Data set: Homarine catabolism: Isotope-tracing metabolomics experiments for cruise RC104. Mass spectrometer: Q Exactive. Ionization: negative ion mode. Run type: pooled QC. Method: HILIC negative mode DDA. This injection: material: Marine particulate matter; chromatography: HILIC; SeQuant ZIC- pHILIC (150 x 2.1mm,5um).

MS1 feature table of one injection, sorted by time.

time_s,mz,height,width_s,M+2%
546,80.9107,4.0e4,9,-
546,74.0234,2.9e4,43,-
546,206.1623,1.9e4,44,-
547,120.0555,9.9e4,18,-
547,118.0398,8.5e4,17,-
547,134.0348,8.1e4,20,-
547,159.0666,6.2e4,9,-
547,61.0360,6.2e4,20,-
547,108.0555,3.1e4,15,-
547,160.0506,2.6e4,14,-
547,215.0821,1.7e4,16,-
547,94.0285,1.6e4,15,-
547,101.0344,1.4e4,8,-
548,151.0251,5.3e4,20,-
548,208.1099,3.2e4,31,-
548,156.0043,2.6e4,10,-
548,100.0391,2.3e4,13,-
548,212.0387,1.4e4,8,-
549,116.0705,6.0e4,29,-
549,174.9736,1.7e4,10,-
549,127.0499,1.5e4,11,-
549,138.0220,1.4e4,15,-
551,212.0180,3.8e4,52,-
551,198.0778,2.8e4,18,-
551,221.1540,2.1e4,42,-
551,61.0040,1.8e4,37,-
551,171.8468,1.8e4,48,-
551,277.7577,1.7e4,26,-
551,78.7369,1.3e4,14,-
552,130.0399,8.3e4,18,-
552,186.0777,5.8e4,20,-
552,147.0665,4.9e4,20,-
552,63.9912,2.8e4,48,-
552,172.0619,2.6e4,13,-
552,187.0617,2.2e4,16,-
552,141.0659,2.2e4,10,-
552,61.0263,2.2e4,8,-
552,123.0188,2.0e4,15,-
552,216.0885,1.7e4,5,-
552,206.9518,1.5e4,31,-
552,165.0772,1.3e4,10,-
554,107.0431,7.8e4,10,-
554,68.0129,7.5e4,9,-
554,111.0552,7.1e4,10,-
554,163.0616,6.5e4,17,-
554,110.0347,6.4e4,18,-
554,171.0668,6.0e4,20,-
554,124.0505,5.3e4,21,-
554,107.0238,4.6e4,22,-
554,95.0238,4.4e4,32,-
554,97.0394,3.9e4,21,-
554,66.0085,3.7e4,22,-
554,96.0554,3.2e4,11,-
554,125.0344,3.2e4,18,-
554,94.0034,2.6e4,10,-
554,173.0460,1.5e4,15,-
554,201.0772,1.4e4,11,-
555,150.0662,6.6e4,18,-
555,138.0662,4.1e4,16,-
555,65.9972,3.7e4,10,-
555,121.0395,3.4e4,33,-
555,177.0773,3.2e4,40,-
555,121.0283,3.0e4,63,-
555,236.8899,2.8e4,32,-
555,252.8902,2.3e4,48,-
555,133.0589,2.1e4,14,-
555,138.0186,2.0e4,34,-
555,113.0344,1.9e4,22,-
555,142.9620,1.7e4,41,-
555,298.8058,1.7e4,6,-
555,166.0611,1.7e4,14,-
555,138.0298,1.4e4,6,-
556,121.0508,5.9e4,18,-
556,173.0824,2.9e4,7,-
556,80.9290,2.2e4,30,-
556,89.0132,1.8e4,15,-
556,191.0931,1.7e4,16,-
556,190.0726,1.6e4,5,-
556,119.0239,1.4e4,15,-
556,135.0665,1.2e4,13,-
557,61.0169,9.4e4,11,-
557,307.6772,5.1e4,50,-
557,135.9816,1.4e4,44,-
558,148.9608,5.8e4,99,-
558,108.0191,3.6e4,29,-
558,310.6741,1.6e4,5,-
558,228.0695,1.6e4,24,-
559,116.9583,1.6e4,31,-
559,87.0074,1.6e4,16,-
559,117.0908,1.3e4,16,-
561,196.8970,5.3e4,51,-
561,194.8992,5.2e4,43,-
561,61.0361,4.2e4,11,-
561,198.9554,2.5e4,32,-
561,156.9422,2.0e4,25,-
561,153.0659,1.8e4,18,-
562,300.6847,5.3e4,18,-
562,146.0964,2.2e4,33,-
563,88.0391,7.0e4,99,-
563,308.6759,5.2e4,55,-
